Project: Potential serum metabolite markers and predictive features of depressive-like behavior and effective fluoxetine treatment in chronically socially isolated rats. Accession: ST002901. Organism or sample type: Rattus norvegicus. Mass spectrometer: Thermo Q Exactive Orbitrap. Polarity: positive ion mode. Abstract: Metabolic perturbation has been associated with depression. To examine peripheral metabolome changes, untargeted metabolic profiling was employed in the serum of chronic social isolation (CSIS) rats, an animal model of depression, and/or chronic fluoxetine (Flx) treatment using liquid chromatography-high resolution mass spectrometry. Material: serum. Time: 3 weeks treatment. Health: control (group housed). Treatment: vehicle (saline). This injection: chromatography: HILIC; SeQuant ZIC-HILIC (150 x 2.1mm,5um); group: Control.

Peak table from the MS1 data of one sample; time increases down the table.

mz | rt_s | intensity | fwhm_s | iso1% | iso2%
369.3828 | 281 | 1.2e6 | 13 | 21 | -
175.0863 | 281 | 9.8e5 | 20 | 10 | -
248.0693 | 281 | 7.5e5 | 17 | 7 | -
151.0863 | 281 | 6.4e5 | 23 | 11 | -
478.1050 | 281 | 3.4e5 | 13 | 20 | -
708.1400 | 281 | 3.3e5 | 17 | 33 | 16
118.0649 | 281 | 2.9e5 | 23 | - | -
151.1226 | 281 | 2.6e5 | 17 | - | -
231.0429 | 281 | 2.5e5 | 17 | - | -
150.1274 | 281 | 2.3e5 | 13 | - | -
268.1032 | 281 | 1.8e5 | 17 | - | -
312.1293 | 281 | 1.7e5 | 17 | - | -
106.0650 | 281 | 1.7e5 | 20 | - | -
221.1280 | 281 | 1.1e5 | 20 | - | -
461.0780 | 281 | 1.0e5 | 17 | - | -
285.1435 | 281 | 9.5e4 | 33 | - | -
180.0876 | 281 | 9.5e4 | 17 | - | -
276.2527 | 281 | 9.2e4 | 13 | - | -
133.0520 | 281 | 8.8e4 | 17 | - | -
135.0568 | 281 | 7.4e4 | 17 | - | -
317.1849 | 281 | 6.5e4 | 33 | - | -
378.0778 | 281 | 5.7e4 | 20 | - | -
281.0944 | 281 | 5.7e4 | 27 | - | -
253.0245 | 281 | 5.2e4 | 20 | - | -
480.2764 | 281 | 5.2e4 | 20 | - | -
218.1382 | 281 | 4.3e4 | 13 | - | -
214.0164 | 281 | 4.1e4 | 30 | - | -
251.0324 | 281 | 3.8e4 | 13 | - | -
163.1227 | 281 | 3.8e4 | 30 | - | -
278.0318 | 281 | 3.4e4 | 17 | - | -
144.9819 | 285 | 1.3e6 | 155 | - | -
406.3515 | 285 | 1.0e6 | 13 | 25 | -
132.1017 | 285 | 6.2e5 | 30 | - | -
136.0390 | 285 | 3.0e5 | 20 | - | -
154.0495 | 285 | 1.5e5 | 20 | - | -
234.0060 | 285 | 1.3e5 | 17 | - | -
245.0912 | 285 | 1.1e5 | 23 | - | -
267.1334 | 285 | 1.0e5 | 27 | 22 | -
498.2872 | 285 | 1.0e5 | 23 | 33 | -
374.2889 | 285 | 8.4e4 | 13 | - | -
170.0960 | 285 | 7.7e4 | 179 | - | -
515.3136 | 285 | 7.4e4 | 36 | 40 | -
115.1227 | 285 | 6.3e4 | 13 | - | -
244.2265 | 285 | 6.2e4 | 40 | - | -
215.9955 | 285 | 5.1e4 | 17 | - | -
230.2113 | 285 | 5.0e4 | 20 | - | -
61.0381 | 285 | 4.7e4 | 73 | - | -
156.0413 | 285 | 3.7e4 | 30 | - | -
462.2662 | 285 | 3.5e4 | 30 | - | -
251.1850 | 285 | 3.5e4 | 96 | - | -
96.0572 | 285 | 2.7e4 | 50 | - | -
147.0914 | 285 | 2.4e4 | 50 | - | -
306.2629 | 288 | 1.8e6 | 17 | 18 | -
121.0394 | 288 | 6.8e5 | 13 | - | -
297.1006 | 288 | 3.2e5 | 17 | - | -
202.2160 | 288 | 2.7e5 | 13 | - | -
182.1536 | 288 | 2.6e5 | 17 | - | -
184.0965 | 288 | 2.1e5 | 20 | - | -
232.2264 | 288 | 1.8e5 | 13 | - | -
209.0722 | 288 | 1.8e5 | 17 | 13 | -
331.2118 | 288 | 1.4e5 | 20 | - | -
125.1071 | 288 | 1.0e5 | 36 | - | -
296.1419 | 288 | 6.0e4 | 13 | - | -
83.0693 | 288 | 5.9e4 | 23 | - | -
171.1376 | 288 | 5.7e4 | 126 | - | -
341.3518 | 288 | 5.6e4 | 13 | - | -
149.1071 | 288 | 4.9e4 | 53 | - | -
416.3721 | 288 | 4.4e4 | 23 | - | -
403.1147 | 288 | 3.7e4 | 70 | - | -
159.1237 | 288 | 3.6e4 | 33 | - | -
134.0709 | 288 | 3.4e4 | 23 | - | -
370.3305 | 288 | 3.3e4 | 23 | - | -
227.1383 | 288 | 2.8e4 | 36 | - | -
141.0098 | 288 | 2.7e4 | 20 | - | -
344.3144 | 288 | 2.2e4 | 20 | - | -
137.0455 | 291 | 2.4e5 | 13 | - | -
191.0811 | 291 | 2.3e5 | 13 | - | -
372.3461 | 291 | 1.0e5 | 13 | - | -
140.0471 | 291 | 9.5e4 | 13 | - | -
200.2005 | 291 | 9.3e4 | 17 | - | -
83.0402 | 291 | 5.7e4 | 30 | - | -
380.1440 | 291 | 4.4e4 | 13 | - | -
199.1438 | 291 | 4.2e4 | 20 | - | -
508.0866 | 291 | 3.4e4 | 17 | - | -
257.9798 | 291 | 3.4e4 | 20 | - | -
383.0331 | 291 | 3.3e4 | 13 | - | -
296.1153 | 291 | 2.4e4 | 13 | - | -
308.1164 | 295 | 7.2e4 | 23 | - | -
122.0598 | 295 | 3.8e4 | 96 | - | -
225.1228 | 298 | 5.6e5 | 23 | 13 | -
243.1333 | 298 | 1.9e5 | 23 | - | -
280.1535 | 298 | 1.2e5 | 16 | - | -
378.3203 | 298 | 1.2e5 | 16 | - | -
267.1252 | 298 | 5.7e4 | 13 | - | -
137.0586 | 298 | 5.4e4 | 16 | - | -
279.0969 | 298 | 3.1e4 | 33 | - | -
192.0765 | 298 | 3.1e4 | 23 | - | -
144.1381 | 301 | 1.4e6 | 13 | 8 | -
219.1738 | 301 | 6.7e5 | 16 | 19 | -
129.0180 | 301 | 2.0e5 | 23 | - | -
564.0634 | 301 | 1.4e5 | 17 | - | -
199.0209 | 301 | 1.4e5 | 23 | - | -
585.2697 | 301 | 1.3e5 | 16 | 37 | -
340.2506 | 301 | 1.0e5 | 13 | - | -
347.0662 | 301 | 6.8e4 | 27 | - | -
95.0126 | 301 | 6.0e4 | 20 | - | -
111.0074 | 301 | 5.4e4 | 20 | - | -
426.0127 | 301 | 3.8e4 | 17 | - | -
472.1197 | 301 | 3.7e4 | 20 | - | -
316.2837 | 301 | 3.5e4 | 30 | - | -
296.0038 | 301 | 3.5e4 | 20 | - | -
458.2006 | 301 | 3.1e4 | 20 | - | -
694.0713 | 301 | 3.0e4 | 13 | - | -
569.0181 | 301 | 2.5e4 | 13 | - | -
163.0579 | 301 | 2.4e4 | 17 | - | -
159.0286 | 301 | 2.4e4 | 13 | - | -
204.1379 | 305 | 8.7e5 | 13 | 13 | -
194.0656 | 305 | 8.6e5 | 20 | 6 | -
177.0391 | 305 | 8.0e5 | 23 | 7 | -
291.0485 | 305 | 2.0e5 | 23 | - | -
173.0958 | 305 | 1.9e5 | 13 | - | -
141.0180 | 305 | 8.7e4 | 23 | - | -
421.0569 | 305 | 6.4e4 | 20 | - | -
423.2738 | 305 | 4.9e4 | 36 | 52 | -
274.0222 | 305 | 4.5e4 | 20 | - | -
113.0231 | 305 | 4.3e4 | 23 | - | -
572.3417 | 305 | 3.8e4 | 23 | - | -
240.1952 | 305 | 3.6e4 | 23 | - | -
324.0738 | 305 | 3.4e4 | 23 | - | -
265.1105 | 305 | 3.2e4 | 26 | - | -
308.1693 | 305 | 2.4e4 | 50 | - | -
325.0844 | 308 | 3.6e5 | 23 | 16 | -
283.1103 | 308 | 2.7e5 | 17 | 15 | -
174.1849 | 308 | 2.0e5 | 17 | - | -
156.1380 | 308 | 1.2e5 | 17 | - | -
231.0970 | 308 | 1.0e5 | 17 | - | -
180.1016 | 308 | 9.3e4 | 66 | - | -
537.1337 | 308 | 8.8e4 | 13 | - | -
332.2786 | 308 | 6.1e4 | 20 | - | -
150.0911 | 308 | 4.3e4 | 20 | - | -
614.4239 | 308 | 2.3e4 | 13 | - | -
345.2527 | 311 | 2.0e5 | 13 | 26 | -
214.1796 | 311 | 1.9e5 | 17 | - | -
247.0918 | 311 | 1.3e5 | 17 | - | -
147.0761 | 311 | 5.5e4 | 20 | - | -
450.3773 | 311 | 5.2e4 | 30 | - | -
186.1486 | 311 | 4.6e4 | 17 | - | -
115.0499 | 311 | 4.3e4 | 17 | - | -
124.0755 | 311 | 4.3e4 | 106 | - | -
427.1157 | 311 | 3.2e4 | 20 | - | -
110.0599 | 311 | 2.9e4 | 115 | - | -
280.0906 | 311 | 2.6e4 | 76 | - | -
148.0483 | 311 | 2.5e4 | 33 | - | -
229.1177 | 315 | 1.1e6 | 20 | 11 | -
247.1281 | 315 | 5.7e5 | 23 | 11 | -
171.0760 | 315 | 4.9e5 | 20 | 8 | -
172.0600 | 315 | 3.3e5 | 20 | 8 | -
288.2525 | 315 | 2.6e5 | 23 | 19 | -
129.0656 | 315 | 2.3e5 | 20 | - | -
267.0967 | 315 | 1.9e5 | 20 | - | -
120.0442 | 315 | 1.7e5 | 20 | - | -
350.2890 | 315 | 1.6e5 | 17 | - | -
187.1073 | 315 | 1.0e5 | 20 | - | -
202.1432 | 315 | 5.7e4 | 36 | - | -
412.1622 | 315 | 5.3e4 | 20 | - | -
190.1070 | 315 | 5.3e4 | 13 | - | -
220.0997 | 315 | 5.0e4 | 20 | - | -
269.0736 | 315 | 4.6e4 | 17 | - | -
85.0105 | 315 | 4.6e4 | 63 | - | -
267.1711 | 315 | 4.6e4 | 109 | - | -
227.0425 | 315 | 4.5e4 | 17 | - | -
169.0968 | 315 | 4.1e4 | 30 | - | -
284.1307 | 315 | 3.8e4 | 20 | - | -
170.0809 | 315 | 3.3e4 | 30 | - | -
182.0809 | 315 | 3.1e4 | 30 | - | -
114.1276 | 315 | 2.7e4 | 20 | - | -
154.0859 | 315 | 2.4e4 | 26 | - | -
236.0928 | 315 | 2.3e4 | 36 | - | -
211.0685 | 318 | 1.3e6 | 20 | 7 | -
124.1118 | 318 | 5.6e5 | 17 | 8 | -
150.0547 | 318 | 5.6e5 | 60 | 10 | -
253.1175 | 318 | 5.0e5 | 23 | 16 | -
137.1071 | 318 | 4.7e5 | 20 | - | -
168.0652 | 318 | 4.6e5 | 89 | 11 | -
149.0458 | 318 | 2.6e5 | 63 | 7 | 11
269.1100 | 318 | 2.1e5 | 20 | - | -
271.1281 | 318 | 2.0e5 | 23 | 16 | -
560.4295 | 318 | 1.4e5 | 23 | 39 | -
148.1117 | 318 | 1.3e5 | 20 | - | -
228.1953 | 318 | 1.0e5 | 53 | - | -
188.1277 | 318 | 9.9e4 | 20 | - | -
278.0933 | 318 | 9.3e4 | 69 | - | -
153.0656 | 318 | 7.7e4 | 248 | - | -
384.3460 | 318 | 5.2e4 | 66 | - | -
238.1113 | 318 | 5.0e4 | 40 | - | -
81.0470 | 318 | 4.3e4 | 30 | - | -
130.0608 | 318 | 4.1e4 | 66 | - | -
143.0812 | 318 | 3.4e4 | 30 | - | -
148.0362 | 318 | 3.2e4 | 46 | - | -
85.0395 | 318 | 3.1e4 | 53 | - | -
